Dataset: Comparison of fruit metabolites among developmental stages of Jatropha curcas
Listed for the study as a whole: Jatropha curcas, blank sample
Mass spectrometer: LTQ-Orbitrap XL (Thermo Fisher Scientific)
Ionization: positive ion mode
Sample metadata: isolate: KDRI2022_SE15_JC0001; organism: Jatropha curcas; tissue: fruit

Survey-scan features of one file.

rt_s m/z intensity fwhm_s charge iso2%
2178 356.279 6.1e4 14 - -
2180 293.211 5.0e5 14 1 -
2180 275.200 2.9e5 12 1 -
2180 1167.740 1.8e5 10 1 23
2180 877.546 6.4e4 12 1 -
2182 719.376 2.3e5 12 1 11
2182 735.350 1.0e5 12 1 -
2182 104.107 6.3e4 10 - -
2182 714.421 6.3e4 8 1 -
2184 699.356 5.5e5 14 1 7
2184 811.309 4.2e5 10 1 9
2184 432.238 3.3e5 14 1 -
2184 515.321 3.1e5 12 1 5
2184 358.164 2.0e5 14 2 -
2184 790.380 1.6e5 8 1 -
2184 715.330 1.5e5 14 1 -
2184 488.264 1.3e5 10 1 -
2184 366.150 1.3e5 12 2 -
2184 335.258 1.2e5 12 1 -
2184 795.335 1.2e5 10 1 11
2184 995.454 1.1e5 14 1 20
2184 762.211 1.1e5 14 1 96
2184 1370.768 9.6e4 10 1 29
2184 350.175 6.4e4 12 2 -
2186 418.222 4.8e5 14 1 -
2186 445.233 2.1e5 16 1 -
2186 1148.598 9.7e4 10 2 -
2186 474.248 8.1e4 12 1 -
2186 112.087 7.5e4 271 - -
2188 291.195 3.2e5 16 1 -
2188 369.263 1.6e5 12 1 -
2188 717.361 1.1e5 12 1 -
2188 407.240 5.8e4 12 - -
2190 505.279 2.7e5 18 1 4
2190 331.188 2.3e5 12 1 -
2192 545.272 1.2e5 13 - -
2192 235.174 7.3e4 19 - -
2192 540.316 6.2e4 16 1 -
2194 235.176 6.0e4 33 - -
2196 347.182 3.5e5 11 1 -
2196 342.227 1.4e5 11 1 -
2196 363.156 8.6e4 9 1 -
2196 325.201 8.4e4 17 1 -
2198 351.214 1.2e5 11 1 -
2198 381.243 8.0e4 22 - -
2198 307.190 6.9e4 16 - -
2198 625.275 6.3e4 33 - -
2201 409.256 5.5e5 10 1 -
2201 329.172 2.3e5 14 1 -
2201 425.229 1.3e5 10 1 14
2201 269.174 9.4e4 9 1 -
2201 404.300 7.3e4 10 1 -
2201 345.146 6.8e4 14 - -
2201 383.258 6.4e4 22 1 -
2203 324.217 6.8e4 12 - -
2205 158.154 1.0e5 10 - -
2206 861.359 9.0e4 15 1 19
2206 1140.655 8.7e4 332 - -
2208 253.091 2.8e5 11 1 -
2208 253.097 1.2e5 13 - -
2210 505.164 5.9e5 9 1 5
2211 253.093 2.1e5 11 1 -
2211 253.073 1.3e5 13 1 -
2211 253.100 1.1e5 9 - -
2211 253.071 7.1e4 11 1 -
2211 534.936 6.8e4 23 1 -
2213 253.079 3.3e5 13 1 -
2213 1139.651 1.6e5 334 - -
2213 253.096 1.2e5 4 - -
2213 253.076 1.2e5 9 1 -
2213 254.094 6.7e4 14 - -
2219 767.479 5.4e5 12 - -
2219 767.466 4.4e5 11 1 14
2219 767.549 2.6e5 14 1 27
2219 768.531 2.5e5 14 1 -
2219 778.487 1.6e5 14 1 -
2219 1177.711 1.2e5 11 2 -
2219 767.392 1.0e5 11 1 -
2219 767.409 9.6e4 12 1 -
2219 767.618 8.8e4 11 1 -
2219 768.577 6.7e4 6 - -
2220 786.476 5.2e5 17 2 -
2220 812.561 3.0e5 18 1 8
2220 794.462 2.8e5 17 2 -
2220 1193.663 1.9e5 17 2 -
2220 1079.788 1.5e5 11 1 21
2220 1375.777 1.3e5 17 1 -
2220 170.445 8.6e4 8 - -
2220 396.234 7.8e4 15 2 -
2220 868.587 7.5e4 14 1 -
2220 170.557 7.1e4 8 - -
2222 1169.724 1.5e5 11 2 -
2222 767.400 1.3e5 11 1 -
2222 799.548 1.1e5 22 1 -
2222 767.425 1.1e5 14 1 -
2222 767.417 1.0e5 15 1 -
2222 1001.676 8.5e4 15 1 25
2222 767.596 8.4e4 15 1 -
2222 1150.751 8.1e4 11 2 -
2222 768.450 7.9e4 12 - -
2222 767.384 7.8e4 11 1 -
2222 767.367 6.9e4 11 3 -
2222 1161.736 6.4e4 14 2 -
2222 749.476 6.0e4 14 - -
2223 411.214 3.8e5 20 2 -
2223 395.239 2.3e5 22 2 -
2223 767.565 1.5e5 15 1 12
2223 749.489 1.5e5 11 1 -
2223 404.232 6.1e4 20 - -
2225 778.989 1.3e5 17 2 -
2225 384.255 9.5e4 8 - -
2225 787.980 6.3e4 15 - -
2226 515.321 1.5e5 10 1 -
2226 403.248 6.1e4 9 - -
2228 694.401 4.2e5 10 1 8
2228 798.545 2.8e5 22 - -
2228 677.374 2.3e5 10 1 9
2228 353.269 2.2e5 11 1 -
2228 433.235 1.6e5 13 1 -
2230 496.339 1.2e5 42 1 -
2230 699.356 7.7e4 11 1 -
2230 473.362 6.7e4 13 1 -
2230 235.174 6.1e4 20 - -
2234 1099.699 8.0e4 10 1 -
2236 271.188 1.7e5 74 - -
2236 409.256 7.3e4 14 1 -
2236 351.214 7.1e4 14 1 -
2238 349.177 3.7e5 19 1 7
2238 643.418 3.1e5 19 1 -
2238 307.190 6.8e4 12 1 -
2238 235.170 6.6e4 12 - -
2240 241.180 1.8e5 12 1 -
2240 259.190 1.0e5 11 - -
2240 329.172 9.5e4 11 - -
2241 784.398 1.2e5 20 1 -
2243 265.180 9.5e4 12 1 -
2247 783.395 2.5e5 20 - -
2254 379.209 1.8e5 11 1 -
2261 313.237 1.2e5 22 1 -
2261 331.187 7.4e4 15 1 -
2263 325.201 2.5e5 11 1 -
2263 347.182 1.5e5 13 1 -
2263 449.266 9.5e4 61 1 -
2263 235.185 7.8e4 22 1 -
2263 235.175 6.9e4 17 - -
2267 643.417 8.4e4 9 1 -
2269 349.177 3.1e5 13 1 9
2269 328.248 2.9e5 13 1 -
2269 247.190 6.0e4 17 - -
2270 264.217 7.6e4 15 1 -
2274 471.346 2.8e5 11 1 5
2274 489.357 1.4e5 11 1 -
2274 951.603 9.4e4 15 1 16
2274 453.336 9.4e4 13 1 -
2274 455.351 6.8e4 13 1 -
2274 425.250 6.5e4 9 1 -
2280 207.159 6.4e4 182 - -
2281 409.256 5.7e5 11 1 -
2281 330.264 5.7e5 13 1 -
2281 295.227 4.3e5 17 1 -
2281 351.193 3.3e5 17 1 8
2281 425.230 9.5e4 9 1 -
2281 344.279 8.8e4 13 - -
2283 369.263 2.1e5 13 1 -
2285 405.204 2.2e5 11 1 8
2287 463.232 6.3e4 15 1 -
2293 275.200 3.5e5 11 1 -
2293 311.221 2.4e5 11 1 -
2293 449.229 1.3e5 30 1 -
2293 199.133 1.1e5 11 1 -
2293 213.148 1.1e5 13 1 -
2293 546.278 1.0e5 183 - -
2293 659.392 6.6e4 11 1 -
2293 195.138 6.4e4 11 - -
2293 195.601 5.9e4 11 - -
2295 739.368 1.6e5 13 1 11
2302 235.175 7.5e4 76 - -
2304 803.500 8.5e4 13 1 -
2306 327.008 1.2e5 15 - -
2306 329.005 1.1e5 17 1 34
2308 409.256 9.7e4 11 - -
2311 520.267 5.1e5 13 1 4
2311 447.271 7.1e4 17 1 -
2313 665.350 1.3e5 11 1 7
2313 661.379 9.9e4 13 1 -
2313 476.277 9.2e4 11 1 -
2315 696.416 3.6e5 11 1 6
2315 679.390 2.2e5 11 1 -
2315 389.229 1.9e5 13 1 -
2315 701.371 1.6e5 11 1 -
2315 499.326 1.0e5 11 1 -
2315 355.284 8.2e4 11 1 -
2322 349.177 1.7e5 15 1 -
2322 328.248 1.7e5 15 1 -
2322 643.418 1.6e5 9 1 -
2324 235.176 6.9e4 33 - -
2326 545.943 1.1e5 185 - -
2330 489.284 4.8e5 16 1 4
2330 545.251 2.4e5 16 1 7
2330 524.321 1.5e5 15 1 -
2331 330.264 6.5e4 11 - -
2333 409.256 1.0e5 13 - -
2333 407.255 5.7e4 124 - -
2337 251.164 6.8e4 11 - -
2339 359.076 3.6e5 13 1 -
2339 739.127 1.6e5 11 1 -
2339 755.100 1.3e5 9 1 -
2339 235.176 6.1e4 15 - -
2339 865.567 5.9e4 15 1 -
2341 391.245 3.6e5 11 1 -
2341 351.253 2.9e5 11 1 -
2341 256.300 2.2e5 35 1 -
2341 407.219 8.0e4 11 - -
2341 447.271 7.4e4 16 1 -
2342 347.162 6.5e4 13 1 -
2344 331.188 4.7e5 11 1 -
2344 309.206 2.0e5 13 1 -
2344 291.195 7.6e4 13 1 -
2346 449.253 2.4e5 17 1 -
2346 471.235 1.2e5 17 1 -
2348 415.211 6.0e5 13 1 3
2348 473.264 1.8e5 11 1 -
2350 446.254 3.7e5 13 1 -
2350 460.269 1.6e5 13 1 -
2350 1023.486 7.1e4 11 1 28
2350 516.295 5.7e4 13 1 -
2354 577.277 3.3e5 15 1 6
2354 612.314 2.7e5 17 1 -
2354 335.258 2.3e5 15 1 -
2354 617.269 1.3e5 15 1 -
2354 749.423 6.0e4 14 1 -
2356 330.264 1.3e5 12 1 -
2356 349.198 7.3e4 12 - -
2356 907.576 7.1e4 21 1 -
2358 351.193 2.2e5 12 1 -
2358 647.449 1.9e5 10 1 -
2361 337.235 1.0e5 13 1 -
2361 696.416 6.3e4 13 1 -
2365 391.245 1.2e5 11 1 -
2365 415.198 6.6e4 9 - -
2369 367.165 8.6e4 9 - -
2371 291.195 2.3e5 11 1 8
2371 345.183 1.7e5 11 1 34
2374 349.177 4.0e5 14 1 7
2374 696.346 1.5e5 22 - -
2374 747.408 6.7e4 12 1 -
2376 328.248 4.8e5 12 1 -
2376 643.418 4.0e5 11 1 -
2376 275.200 3.5e5 12 1 -
2376 195.601 1.0e5 12 2 -
2376 605.496 7.4e4 12 1 -
2378 367.248 7.8e4 11 - -
2378 423.214 7.7e4 13 1 -
2378 349.237 7.6e4 11 - -
2379 407.240 1.8e5 13 1 -
2381 645.433 2.5e5 11 1 -
2383 695.342 3.5e5 22 - -
2383 235.175 7.1e4 60 - -
2387 213.148 5.2e5 11 1 -
2387 195.138 2.7e5 11 1 -
2387 277.216 2.2e5 11 1 -
2387 663.423 9.8e4 10 1 -
2387 336.253 7.6e4 11 1 -
2387 344.279 5.9e4 13 - -
2387 354.264 5.8e4 13 - -
2391 235.176 6.5e4 17 - -
2392 291.195 5.9e4 11 - -
2394 763.368 1.2e5 13 1 10
2396 330.336 2.1e5 42 1 -
2396 381.243 1.7e5 112 1 -
2398 559.324 1.2e5 11 1 -
2398 297.242 8.0e4 21 1 -
2398 337.235 7.7e4 11 - -
2400 383.258 1.9e5 18 1 -
2400 519.292 1.3e5 14 1 -
2400 407.240 1.1e5 11 1 -
2405 307.190 6.5e4 10 - -
2407 311.222 2.4e5 13 1 -
2407 343.266 2.3e5 31 1 -
2407 275.200 1.9e5 10 1 -
2407 1139.652 1.7e5 528 - -
2410 459.741 1.5e5 13 2 -
2410 443.766 9.7e4 15 2 -
2410 883.529 6.0e4 12 2 -
2412 451.755 2.5e5 15 2 -
2412 895.598 1.4e5 12 1 20
2413 1140.655 1.0e5 502 - -
2413 886.566 7.0e4 20 1 -
2417 349.237 8.7e4 12 1 -
2417 870.564 6.9e4 18 1 -
2418 213.148 1.6e5 12 1 -
2418 330.264 1.5e5 12 1 -
2418 672.416 1.2e5 12 1 -
2418 389.230 1.1e5 12 1 -
2418 655.390 1.1e5 12 1 -
2418 195.138 9.2e4 12 - -
2418 677.372 6.0e4 12 1 -
2420 295.227 1.1e5 14 - -
2422 288.253 2.0e5 12 1 -
2422 351.193 1.3e5 10 1 -
2422 504.308 1.3e5 12 1 -
2422 235.175 6.2e4 37 - -
2423 310.235 8.3e4 11 1 -
2427 526.290 6.1e4 12 1 -
2429 789.484 6.4e4 69 - -
2429 421.256 5.8e4 14 1 -
2431 955.579 6.6e4 11 1 -
2431 500.275 6.1e4 14 1 -
2432 258.623 6.3e4 13 2 -
2440 511.290 1.5e5 11 1 -
2440 546.327 1.2e5 13 1 -
2441 540.306 1.4e5 16 1 -
2441 351.214 7.2e4 11 1 -
2443 515.263 9.1e4 13 1 -
2445 331.188 3.8e5 11 1 -
2445 309.206 3.4e5 11 1 -
2445 291.195 2.7e5 11 1 -
2445 347.162 7.7e4 11 - -
2449 553.277 3.5e5 13 1 7
2449 515.321 2.8e5 13 1 4
2449 1051.618 1.5e5 9 1 18
2449 335.258 1.4e5 13 1 -
2449 277.138 1.1e5 13 2 -
2449 1046.663 7.8e4 9 1 -
2449 285.124 6.6e4 9 - -
2451 409.235 1.8e5 13 1 -
2451 863.552 1.1e5 17 - -
2451 1067.573 8.4e4 11 2 -
2452 775.424 6.4e4 13 1 -
2458 821.541 6.3e4 11 1 -
2460 408.308 8.8e4 47 1 -
2460 235.185 7.5e4 111 1 -
2460 534.936 5.8e4 14 3 -
2462 818.914 1.5e5 828 - -
2467 112.087 7.9e4 511 - -
2469 235.175 7.1e4 69 - -
2471 330.264 1.3e5 13 1 -
2472 313.237 3.4e5 13 1 -
2472 351.193 1.9e5 13 1 -
2472 277.216 1.7e5 13 1 -
2472 647.449 1.3e5 9 1 -
2476 672.416 1.1e5 11 1 -
2476 677.372 6.3e4 11 1 -
2478 706.465 1.1e5 42 1 -
2480 407.240 8.5e4 11 1 -
2482 478.293 1.6e5 13 1 -
2482 333.203 7.8e4 27 1 -
2483 409.256 5.0e5 12 1 -
2483 425.230 2.0e5 11 1 9
2483 269.175 1.2e5 12 1 -
2483 561.339 7.4e4 11 1 -
2483 351.253 6.3e4 12 1 -
2485 353.268 2.6e5 14 1 -
2485 309.206 1.9e5 11 1 -
2485 347.162 1.3e5 12 1 -
2485 326.232 6.4e4 12 1 -
2487 532.348 4.7e5 14 1 3
2487 537.303 3.7e5 12 1 5
2487 515.321 1.0e5 14 1 -
2487 553.277 1.0e5 14 1 -
2489 455.240 2.3e5 14 1 -
2490 433.258 1.5e5 16 1 -
2492 651.316 1.1e5 12 1 -
2492 471.214 6.4e4 16 - -
2494 267.195 9.0e4 11 1 -
2496 310.238 1.2e5 11 1 -
2498 607.397 5.1e5 11 1 7
2498 331.167 3.3e5 13 1 7
2498 518.324 1.6e5 20 1 -
2498 275.200 1.5e5 11 1 -
2498 186.596 8.3e4 13 2 -
2500 421.346 1.2e5 15 1 -
2500 949.749 1.1e5 11 1 23
2500 767.582 7.1e4 9 - -
2501 475.378 1.5e5 13 1 -
2503 170.096 1.2e5 22 1 -
2507 409.256 9.2e4 13 1 -
2511 471.214 1.0e5 17 1 -
2511 553.425 5.9e4 9 - -
2515 450.285 1.4e5 13 1 -
2515 601.265 7.8e4 17 1 -
2515 397.217 6.4e4 113 - -
2516 579.283 3.9e5 15 1 5
2516 596.310 3.1e5 15 1 5
2516 381.243 2.4e5 119 1 -
2516 455.240 1.9e5 17 1 -
2516 561.272 1.2e5 15 1 -
2516 341.250 1.0e5 57 1 -
2516 651.316 9.4e4 13 1 -
2518 235.176 6.7e4 19 - -
2518 351.193 6.4e4 17 1 -
2522 335.219 6.0e5 13 1 -
2522 295.227 1.9e5 13 1 -
2522 313.237 1.7e5 13 1 -
2527 351.253 4.6e5 14 1 -
2527 492.308 8.6e4 15 1 -
2527 553.425 7.7e4 10 1 -
2527 589.501 6.6e4 12 1 -
2529 407.219 1.9e5 15 1 8
2531 693.397 8.7e4 43 1 -
